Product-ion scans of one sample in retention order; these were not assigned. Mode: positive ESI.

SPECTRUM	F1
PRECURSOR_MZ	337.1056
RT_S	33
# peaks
337.105/100.0
287.961/12.8
266.905/10.5
118.973/10.2
287.910/10.2
287.878/9.8
261.874/9.5
274.028/9.2
297.098/9.2
335.268/9.2
260.042/8.9
286.880/8.9
250.937/8.5
257.928/8.5
151.108/7.5
284.019/7.5
220.934/7.2
311.802/7.2
258.880/6.9
258.964/6.9
331.123/6.9
242.921/6.6
282.132/6.6
314.382/6.6
131.930/5.6
179.024/5.6
301.683/5.6
329.201/5.6
END

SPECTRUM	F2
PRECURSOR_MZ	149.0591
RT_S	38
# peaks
149.060/100.0
105.961/18.8
122.021/15.1
END

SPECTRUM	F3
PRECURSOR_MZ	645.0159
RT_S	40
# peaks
645.014/100.0
86.910/77.9
416.058/72.9
489.225/72.9
497.042/66.1
528.988/62.7
401.212/61.0
543.664/59.3
490.827/49.1
516.944/45.8
631.750/45.8
332.134/44.1
485.086/44.1
497.538/44.1
524.455/44.1
560.001/42.4
450.938/40.7
554.325/39.0
590.833/39.0
290.928/37.3
516.880/37.3
505.979/35.6
394.979/33.9
507.557/33.9
530.402/33.9
421.925/32.2
428.723/30.5
214.879/28.8
END

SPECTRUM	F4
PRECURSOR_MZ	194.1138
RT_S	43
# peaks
194.118/100.0
135.045/24.0
133.070/10.3
111.058/9.0
172.014/9.0
145.061/8.5
170.976/7.0
134.961/5.4
170.950/5.4
188.956/4.9
190.940/4.9
END

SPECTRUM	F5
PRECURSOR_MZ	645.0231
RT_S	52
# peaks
489.301/100.0
457.853/77.1
527.400/68.7
511.688/60.4
518.295/60.4
334.847/58.3
545.835/58.3
587.851/58.3
516.350/56.2
298.829/52.1
474.880/52.1
528.862/52.1
273.006/50.0
543.921/50.0
513.931/47.9
587.999/45.8
633.358/45.8
499.448/43.8
519.730/43.8
571.124/43.8
495.445/41.7
625.698/41.7
440.795/39.6
469.177/39.6
532.819/39.6
157.102/37.5
337.211/37.5
481.118/35.4
END

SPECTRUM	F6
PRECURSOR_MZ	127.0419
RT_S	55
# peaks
84.960/100.0
127.038/88.8
113.042/5.9
102.967/5.7
84.935/5.1
80.047/4.7
84.046/4.7
110.028/4.3
121.964/4.3
81.068/3.3
END

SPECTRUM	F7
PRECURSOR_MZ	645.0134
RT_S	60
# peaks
645.009/100.0
398.439/47.0
397.766/44.6
498.297/38.6
449.376/36.2
497.317/32.5
489.829/31.3
147.014/30.1
576.946/30.1
385.245/28.9
478.388/28.9
203.061/27.7
322.363/27.7
477.409/27.7
281.146/26.5
354.977/26.5
514.618/26.5
253.913/25.3
573.403/25.3
268.186/24.1
391.972/24.1
606.105/24.1
307.955/22.9
370.209/22.9
493.003/22.9
592.059/22.9
380.829/21.7
530.717/20.5
END

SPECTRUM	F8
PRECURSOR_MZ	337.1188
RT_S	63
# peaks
331.216/100.0
319.248/41.8
303.920/40.8
284.044/33.0
256.967/31.1
312.983/31.1
311.924/30.1
233.103/29.1
246.876/29.1
232.905/28.1
90.978/21.4
261.906/21.4
200.932/20.4
214.877/20.4
249.757/20.4
260.111/20.4
294.960/20.4
319.203/19.4
209.033/17.5
254.914/17.5
243.016/15.5
END

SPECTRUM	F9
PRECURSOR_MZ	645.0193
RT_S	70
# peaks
645.017/100.0
417.957/31.1
579.963/31.1
168.867/28.2
435.761/27.2
601.016/27.2
418.861/25.2
482.929/22.3
643.001/22.3
355.036/20.4
395.982/20.4
417.097/20.4
431.008/19.4
496.979/19.4
265.015/18.5
481.930/18.5
556.149/18.5
272.949/17.5
447.170/17.5
499.885/17.5
513.205/17.5
251.048/16.5
485.842/16.5
542.183/16.5
262.100/15.5
548.941/15.5
END

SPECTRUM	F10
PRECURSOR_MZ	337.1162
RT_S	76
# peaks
196.953/100.0
335.055/94.0
239.987/90.9
173.023/87.9
199.011/84.8
217.014/84.8
111.070/78.8
315.076/69.7
258.936/66.7
284.926/66.7
296.173/66.7
263.158/63.6
312.935/63.6
83.022/60.6
331.214/60.6
178.935/54.5
225.965/54.5
297.046/54.5
330.911/54.5
216.085/51.5
321.204/51.5
END

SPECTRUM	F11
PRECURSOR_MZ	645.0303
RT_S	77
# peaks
396.464/100.0
521.837/100.0
451.214/94.3
487.033/94.3
356.103/88.6
476.855/80.0
602.069/68.6
495.299/65.7
570.132/65.7
149.945/62.9
559.633/62.9
584.884/62.9
586.885/62.9
281.127/60.0
258.893/57.2
455.938/57.2
290.925/54.3
337.052/54.3
540.758/51.4
512.795/48.6
565.012/48.6
END

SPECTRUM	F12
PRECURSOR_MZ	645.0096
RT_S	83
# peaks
622.030/100.0
436.887/90.2
426.864/83.0
499.730/83.0
182.965/80.5
287.897/68.3
483.797/68.3
165.010/65.9
504.813/65.9
380.974/63.5
449.510/61.0
500.874/58.5
580.380/58.5
422.745/56.1
285.984/53.7
459.816/53.7
223.056/51.2
225.066/51.2
263.116/51.2
462.312/51.2
214.894/48.8
537.357/48.8
525.608/46.4
576.037/46.4
392.866/43.9
407.040/43.9
524.350/43.9
531.123/43.9
END

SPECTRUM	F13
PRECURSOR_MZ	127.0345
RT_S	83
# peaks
84.960/100.0
102.971/42.6
84.043/11.5
116.966/5.6
86.960/4.4
END

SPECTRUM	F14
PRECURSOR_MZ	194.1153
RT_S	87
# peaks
194.118/100.0
135.041/15.9
159.018/12.4
117.961/9.5
120.961/9.5
183.018/6.4
188.975/4.6
END

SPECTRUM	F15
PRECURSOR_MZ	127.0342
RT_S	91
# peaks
127.038/100.0
84.959/67.9
102.965/7.1
109.029/5.9
105.024/5.5
108.043/4.8
END

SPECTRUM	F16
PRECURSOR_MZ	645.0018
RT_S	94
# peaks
645.010/100.0
510.984/60.0
505.731/55.4
460.023/53.8
408.795/52.3
436.315/52.3
525.179/50.8
328.990/49.2
550.625/46.2
552.134/46.2
267.937/41.5
553.779/41.5
498.883/38.5
547.918/38.5
474.776/36.9
101.063/35.4
614.789/35.4
642.282/35.4
344.809/33.8
413.978/33.8
587.907/33.8
507.012/32.3
249.029/30.8
540.008/30.8
417.721/29.2
483.291/29.2
587.744/27.7
601.945/27.7
END

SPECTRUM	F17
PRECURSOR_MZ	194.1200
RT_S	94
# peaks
194.119/100.0
135.044/42.7
170.979/12.6
191.041/8.8
129.990/8.2
179.999/7.4
140.998/6.6
169.976/5.5
169.959/4.7
121.090/4.4
END

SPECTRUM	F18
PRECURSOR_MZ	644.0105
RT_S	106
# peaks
644.008/100.0
303.073/12.0
491.506/12.0
343.992/11.0
390.847/10.4
513.010/10.4
437.875/9.0
530.271/9.0
411.185/8.0
604.939/8.0
497.409/7.7
544.816/7.7
600.904/7.7
602.015/7.7
572.672/7.4
367.989/7.0
438.895/7.0
517.999/7.0
540.332/7.0
472.852/6.7
475.695/6.7
344.904/6.4
415.932/6.4
594.070/6.4
495.099/6.0
521.030/6.0
387.260/5.7
477.861/5.7
END

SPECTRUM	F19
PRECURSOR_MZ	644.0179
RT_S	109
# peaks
644.015/100.0
464.201/16.7
577.071/14.6
336.756/12.8
515.274/12.5
386.845/11.5
357.810/10.8
396.170/10.1
510.930/10.1
431.919/9.7
452.034/9.4
485.810/9.4
374.975/9.0
526.888/8.7
455.900/8.3
586.835/8.3
640.980/8.3
351.972/8.0
488.768/8.0
503.256/8.0
475.164/7.6
531.187/7.6
584.298/7.6
380.928/7.3
584.759/7.3
626.648/7.3
501.266/6.2
599.335/6.2
END

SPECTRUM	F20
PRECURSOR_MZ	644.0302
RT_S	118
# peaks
223.046/100.0
388.235/91.7
515.365/88.9
318.871/83.3
440.853/80.5
320.969/75.0
432.736/75.0
453.851/75.0
575.949/75.0
339.233/72.2
470.262/69.5
450.833/66.7
477.092/66.7
530.866/66.7
515.609/63.9
519.068/61.1
605.905/61.1
173.024/55.5
444.850/55.5
428.352/52.8
596.849/50.0
602.007/50.0
327.364/47.2
510.876/47.2
522.040/47.2
632.697/47.2
369.413/44.5
412.818/44.5
END

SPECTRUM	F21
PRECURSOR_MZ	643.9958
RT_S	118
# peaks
535.551/100.0
356.816/86.8
512.570/66.0
385.804/64.1
602.028/62.2
380.959/56.6
246.936/54.7
385.240/54.7
430.842/54.7
473.030/54.7
466.507/52.8
501.181/52.8
532.817/52.8
534.940/52.8
546.273/52.8
640.999/52.8
452.873/49.1
567.785/45.3
487.870/43.4
593.005/43.4
256.969/39.6
341.859/39.6
478.882/35.9
507.021/34.0
525.144/34.0
567.910/34.0
572.906/34.0
433.181/32.1
END

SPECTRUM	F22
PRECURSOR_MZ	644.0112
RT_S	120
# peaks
644.010/100.0
515.275/14.2
506.427/12.9
543.946/11.0
532.780/10.7
542.330/10.0
282.934/9.7
520.269/9.7
383.342/8.7
570.867/8.7
556.510/8.4
382.926/8.1
406.173/8.1
462.003/8.1
504.417/8.1
405.838/7.8
441.519/7.8
260.960/7.1
316.838/7.1
340.964/7.1
436.039/7.1
491.804/7.1
502.349/7.1
509.906/6.8
555.931/6.8
577.084/6.8
609.315/6.8
236.957/6.5
END

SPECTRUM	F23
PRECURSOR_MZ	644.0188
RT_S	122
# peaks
644.014/100.0
546.485/17.3
480.914/11.3
319.790/9.7
440.186/9.7
476.442/9.7
522.893/9.7
477.836/8.3
545.007/8.3
580.135/8.0
435.996/7.7
440.447/7.3
460.916/7.3
489.040/7.3
438.895/7.0
441.820/6.7
513.893/6.7
425.143/6.3
540.846/6.3
515.215/6.0
570.023/6.0
596.267/6.0
636.865/6.0
473.208/5.3
END

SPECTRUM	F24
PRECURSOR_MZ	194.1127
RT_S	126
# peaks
194.116/100.0
135.043/42.8
134.067/14.5
170.034/11.2
165.014/8.2
97.989/7.9
125.097/7.2
175.920/6.9
84.950/6.6
136.930/5.3
END

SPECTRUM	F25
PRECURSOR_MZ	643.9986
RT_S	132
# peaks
644.004/100.0
524.492/10.9
567.562/9.1
613.322/8.6
607.929/8.3
173.059/7.7
290.860/7.7
563.048/7.7
558.701/7.4
417.872/7.1
446.545/7.1
535.040/7.1
415.263/6.9
602.006/6.9
297.967/6.6
463.904/6.6
472.950/6.6
640.996/6.6
258.969/6.3
218.975/6.0
501.055/6.0
572.924/6.0
247.934/5.7
344.907/5.7
362.796/5.4
432.855/5.4
483.408/5.4
417.145/5.1
END

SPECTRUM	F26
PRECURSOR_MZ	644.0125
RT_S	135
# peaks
644.004/100.0
622.046/15.3
511.930/11.2
391.863/10.3
576.451/10.3
268.893/10.0
437.373/9.4
459.732/9.4
471.575/9.4
524.338/8.5
479.687/8.2
555.202/8.2
542.994/7.4
543.548/7.4
461.089/7.1
332.209/6.8
526.803/6.8
526.889/6.5
528.476/6.5
539.163/6.5
628.972/6.5
311.150/6.2
391.980/6.2
394.432/6.2
497.761/6.2
509.389/6.2
568.798/6.2
580.984/6.2
END

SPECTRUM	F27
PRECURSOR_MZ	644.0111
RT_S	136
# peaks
644.013/100.0
436.389/13.6
373.404/12.0
558.940/12.0
478.248/11.6
537.526/11.3
641.015/11.3
593.041/11.0
356.837/10.6
375.315/10.6
583.048/10.6
484.667/10.3
484.897/10.3
578.254/10.3
250.832/9.6
523.548/9.6
455.967/9.3
538.876/9.0
642.350/9.0
268.835/8.6
522.046/8.6
549.512/8.6
357.790/8.3
524.992/8.0
410.925/7.3
573.775/7.3
363.392/7.0
518.981/7.0
END

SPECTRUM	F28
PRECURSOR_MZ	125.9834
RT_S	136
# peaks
84.960/100.0
102.974/10.1
84.044/7.1
97.027/5.5
109.029/4.0
END

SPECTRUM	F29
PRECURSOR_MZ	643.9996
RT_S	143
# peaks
641.009/100.0
608.959/70.0
386.286/66.0
530.974/66.0
323.891/64.0
552.920/64.0
477.941/60.0
541.241/60.0
474.669/58.0
514.799/58.0
372.011/56.0
112.069/54.0
516.020/54.0
164.984/52.0
422.945/52.0
531.672/50.0
344.132/48.0
376.196/48.0
484.856/48.0
187.108/46.0
469.867/46.0
621.073/46.0
214.906/44.0
348.827/44.0
451.214/44.0
497.487/44.0
345.185/42.0
561.581/42.0
END

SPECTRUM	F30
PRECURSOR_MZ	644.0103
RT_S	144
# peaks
644.014/100.0
494.455/11.1
551.341/9.8
327.234/9.2
360.990/9.2
192.889/8.9
461.949/8.9
463.427/8.9
557.654/8.9
417.846/8.5
404.184/8.2
516.808/8.2
571.490/8.2
463.091/7.9
489.805/7.9
492.868/7.9
539.817/7.9
540.962/7.9
571.773/7.9
578.909/7.9
178.014/7.5
419.147/7.5
447.232/7.5
523.620/7.5
268.991/7.2
378.454/7.2
499.827/7.2
576.480/7.2
END

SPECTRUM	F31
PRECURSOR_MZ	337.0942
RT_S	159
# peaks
214.926/100.0
276.923/66.0
284.924/56.0
269.985/52.0
286.919/52.0
195.069/50.0
202.891/48.0
313.957/48.0
319.150/48.0
184.862/46.0
304.959/44.0
320.898/42.0
113.967/40.0
224.866/40.0
334.883/40.0
180.898/38.0
242.870/38.0
309.971/38.0
335.229/38.0
217.003/36.0
292.118/34.0
315.898/34.0
219.046/32.0
311.038/32.0
END

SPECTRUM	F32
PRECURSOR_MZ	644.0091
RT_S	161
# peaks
644.008/100.0
285.181/12.3
390.948/11.3
543.975/10.6
455.337/9.9
509.929/9.2
188.917/8.9
374.952/8.5
508.889/8.5
201.006/8.2
478.961/8.2
514.701/8.2
527.458/8.2
474.923/7.8
366.915/7.5
505.882/7.5
329.919/7.2
364.781/7.2
396.813/7.2
513.740/7.2
634.317/7.2
339.338/6.8
443.322/6.8
561.242/6.8
179.000/6.5
313.198/6.5
411.429/6.5
559.619/6.5
END

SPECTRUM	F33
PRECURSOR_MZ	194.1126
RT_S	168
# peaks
177.017/100.0
177.114/89.5
181.026/84.2
152.941/78.9
151.092/65.8
170.945/65.8
134.996/63.2
185.994/63.2
149.000/57.9
188.060/52.6
177.079/50.0
END

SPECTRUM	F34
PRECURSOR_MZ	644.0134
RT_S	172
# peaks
644.008/100.0
587.098/13.0
513.019/11.6
436.997/11.0
439.490/11.0
466.913/11.0
332.943/10.6
490.185/9.6
523.862/9.2
149.014/8.9
355.854/8.9
566.662/8.9
259.083/8.6
521.442/8.6
603.030/8.6
448.998/8.2
514.481/8.2
533.092/8.2
540.977/8.2
533.479/7.9
621.698/7.9
327.177/7.5
522.014/7.2
542.188/7.2
641.774/7.2
504.957/6.5
190.907/5.8
323.189/5.8
END

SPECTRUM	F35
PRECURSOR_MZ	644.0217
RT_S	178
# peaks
644.016/100.0
602.573/14.1
589.334/13.5
464.948/13.1
276.205/11.1
470.934/11.1
571.072/11.1
602.021/11.1
519.877/10.8
542.085/10.8
482.183/10.1
321.016/9.4
558.977/9.4
559.911/9.4
641.174/9.4
337.196/9.1
540.843/9.1
136.958/8.8
481.898/8.8
225.028/8.4
412.298/8.4
521.441/8.4
567.029/8.4
609.317/8.1
461.514/7.7
468.754/7.7
322.060/7.4
377.935/7.4
END

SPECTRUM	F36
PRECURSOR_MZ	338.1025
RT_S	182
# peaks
338.108/100.0
320.977/19.4
218.870/16.4
172.947/14.9
216.918/14.9
331.229/13.4
314.996/12.4
228.956/11.9
245.031/11.9
263.242/11.9
267.858/11.9
271.845/11.9
289.899/11.9
176.023/11.4
296.912/11.4
320.871/11.4
335.944/11.4
197.869/10.9
333.919/10.9
141.952/10.4
272.130/9.9
295.197/9.9
80.949/9.5
264.928/9.5
261.037/8.5
311.908/8.0
END

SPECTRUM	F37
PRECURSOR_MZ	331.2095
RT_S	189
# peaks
331.208/100.0
329.190/21.5
149.062/8.4
169.012/5.6
128.986/5.2
283.037/5.0
269.891/4.7
291.098/4.6
191.987/4.3
207.117/4.1
162.992/4.0
285.012/3.7
241.024/3.5
286.988/3.5
289.060/3.5
289.094/3.2
305.888/3.2
226.944/3.1
274.891/3.1
204.962/2.9
236.020/2.9
275.194/2.9
267.079/2.8
310.897/2.8
229.074/2.7
205.049/2.5
121.101/2.4
END

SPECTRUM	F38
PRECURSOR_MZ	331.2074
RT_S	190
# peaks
331.211/100.0
329.195/32.7
149.061/24.0
210.973/8.5
293.999/8.3
253.893/7.8
267.089/7.8
199.016/7.6
322.661/7.4
313.218/7.1
255.964/6.7
291.057/6.5
329.117/6.2
155.012/6.0
172.895/5.5
210.902/5.5
227.074/5.5
298.988/5.3
303.055/5.3
307.007/5.3
326.851/5.3
95.084/5.1
297.952/5.1
305.224/5.1
329.144/5.1
307.913/4.8
282.933/4.6
263.049/4.4
END

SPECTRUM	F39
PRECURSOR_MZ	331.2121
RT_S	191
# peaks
331.211/100.0
149.060/16.6
329.190/11.2
232.943/8.8
119.049/7.8
329.146/6.5
287.897/6.3
296.993/6.0
195.021/5.6
95.084/5.2
272.082/5.2
299.009/5.2
262.917/5.0
153.930/4.8
285.092/4.7
97.067/4.5
187.008/4.5
187.861/4.5
224.006/4.5
308.990/4.5
328.998/4.5
199.955/4.3
310.195/4.3
133.048/4.1
259.041/4.1
295.946/4.1
221.035/3.9
242.943/3.9
END

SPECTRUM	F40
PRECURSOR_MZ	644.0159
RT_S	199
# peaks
332.956/100.0
389.849/100.0
641.013/100.0
150.929/88.9
336.007/88.9
393.089/88.9
310.859/83.3
423.777/83.3
520.985/80.6
449.370/77.8
336.854/75.0
386.301/75.0
457.050/75.0
560.040/72.2
110.070/69.5
551.199/69.5
357.225/66.7
509.132/66.7
518.327/66.7
620.908/66.7
307.812/63.9
462.884/63.9
516.866/63.9
461.140/61.1
508.352/61.1
639.946/61.1
333.340/58.3
384.828/58.3
END

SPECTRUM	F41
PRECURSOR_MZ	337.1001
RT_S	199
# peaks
337.104/100.0
331.216/17.0
141.973/6.8
286.064/5.7
251.171/5.0
320.837/4.7
265.922/4.5
237.082/4.3
232.967/4.2
151.983/4.0
289.974/4.0
140.070/3.8
227.050/3.8
330.971/3.8
298.917/3.7
130.041/3.5
132.965/3.5
235.887/3.5
319.176/3.5
330.024/3.3
308.868/3.1
332.201/3.0
END

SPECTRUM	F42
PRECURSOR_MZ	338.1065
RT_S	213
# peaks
296.904/100.0
145.005/83.7
331.217/76.7
203.173/72.1
321.211/67.4
290.039/62.8
159.976/60.4
264.999/60.4
181.038/58.1
266.117/58.1
217.916/55.8
331.176/55.8
80.949/51.2
158.924/51.2
232.974/51.2
251.957/51.2
128.986/48.8
203.011/48.8
223.105/48.8
240.872/46.5
263.122/46.5
314.879/46.5
336.216/44.2
142.883/41.9
190.919/41.9
289.115/41.9
233.919/39.5
235.027/37.2
END

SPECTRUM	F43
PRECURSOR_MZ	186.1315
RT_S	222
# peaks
163.113/100.0
181.128/36.1
186.132/16.9
84.961/16.1
127.092/15.0
79.022/14.0
164.122/14.0
180.022/13.3
181.947/11.6
128.950/11.2
93.037/10.0
181.014/8.1
169.990/7.6
75.029/7.4
146.111/7.4
138.992/6.9
162.015/6.9
95.017/6.4
161.067/6.4
163.992/6.4
77.005/5.7
145.104/5.7
165.110/5.5
126.024/5.2
163.006/5.2
114.975/5.0
131.972/4.8
118.941/4.3
END

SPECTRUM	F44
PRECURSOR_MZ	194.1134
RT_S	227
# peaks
194.117/100.0
135.044/27.6
161.958/11.1
188.954/10.1
189.045/8.8
118.066/7.7
146.997/7.2
165.006/6.9
158.932/6.6
171.962/6.6
178.034/6.6
184.045/6.6
115.008/6.1
137.013/5.6
137.099/4.5
169.958/4.5
184.910/4.2
END

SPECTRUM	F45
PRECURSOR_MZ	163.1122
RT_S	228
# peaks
160.075/100.0
163.116/68.8
140.062/50.8
119.016/44.3
109.017/32.0
107.017/28.7
75.026/27.1
137.054/26.2
125.985/24.6
149.061/24.6
130.046/23.8
158.984/22.1
128.978/21.3
115.955/20.5
141.033/19.7
128.051/18.8
135.060/18.8
151.039/18.8
144.990/18.0
146.102/18.0
80.942/17.2
84.958/17.2
106.017/17.2
133.151/17.2
89.041/16.4
107.052/15.6
END

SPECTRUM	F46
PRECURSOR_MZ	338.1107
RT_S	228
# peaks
338.106/100.0
322.397/28.1
236.990/27.5
286.922/23.1
304.918/22.5
250.900/20.6
207.030/19.4
297.077/18.8
298.958/18.8
317.023/18.1
99.985/17.5
259.063/17.5
257.032/16.9
315.888/16.3
288.906/15.6
321.017/15.6
105.032/15.0
231.854/15.0
219.008/13.1
142.999/12.5
159.076/12.5
309.100/12.5
320.197/12.5
282.029/11.9
204.945/11.3
296.903/11.3
334.921/11.3
225.108/10.6
END

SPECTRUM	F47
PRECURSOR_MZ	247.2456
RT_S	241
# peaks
148.085/100.0
240.916/82.2
205.012/80.0
163.023/73.3
193.012/73.3
228.985/66.7
167.058/60.0
161.028/53.3
161.003/51.1
203.944/48.9
230.034/48.9
243.950/46.7
215.174/42.2
202.212/40.0
134.007/37.8
178.928/37.8
232.814/37.8
176.926/35.5
189.011/35.5
END

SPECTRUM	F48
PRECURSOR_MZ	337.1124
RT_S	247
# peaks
335.215/100.0
319.225/68.4
288.724/49.4
279.951/48.1
239.793/46.9
296.955/40.5
292.076/39.3
314.934/39.3
116.001/38.0
289.020/38.0
331.216/38.0
83.083/36.7
159.009/35.5
222.902/35.5
177.004/34.2
310.020/32.9
151.980/31.7
251.025/31.7
316.015/31.7
306.873/30.4
315.894/30.4
232.205/29.1
264.978/29.1
107.085/27.8
226.936/27.8
243.050/27.8
335.188/27.8
250.150/26.6
END

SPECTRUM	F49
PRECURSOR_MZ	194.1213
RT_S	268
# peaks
135.043/100.0
158.098/71.2
180.115/69.5
167.913/64.4
171.958/59.3
114.973/39.0
170.944/33.9
172.980/28.8
END

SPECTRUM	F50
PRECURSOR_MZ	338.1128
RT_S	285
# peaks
338.114/100.0
301.145/35.6
270.916/27.3
306.149/24.2
314.216/23.5
250.941/22.0
259.161/22.0
206.756/21.2
154.018/18.2
313.210/18.2
274.914/17.4
214.962/15.9
216.936/15.9
244.950/15.9
304.933/15.1
199.061/14.4
296.062/14.4
231.213/13.6
287.081/13.6
310.922/13.6
256.933/12.1
281.263/12.1
END

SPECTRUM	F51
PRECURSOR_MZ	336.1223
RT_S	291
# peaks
266.972/100.0
268.906/85.1
127.018/82.9
311.129/76.6
152.989/72.4
221.958/66.0
300.243/66.0
90.973/61.7
232.078/59.6
332.223/59.6
209.067/53.2
308.181/53.2
308.897/51.1
273.139/48.9
314.948/48.9
282.020/46.8
330.993/44.7
237.143/42.5
314.204/40.4
241.037/38.3
334.172/38.3
334.204/38.3
167.013/36.2
274.987/36.2
284.898/36.2
291.833/36.2
237.006/34.0
END

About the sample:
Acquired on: impact
Method: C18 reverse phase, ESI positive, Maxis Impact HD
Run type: blank
Project: Malawi Legume Study
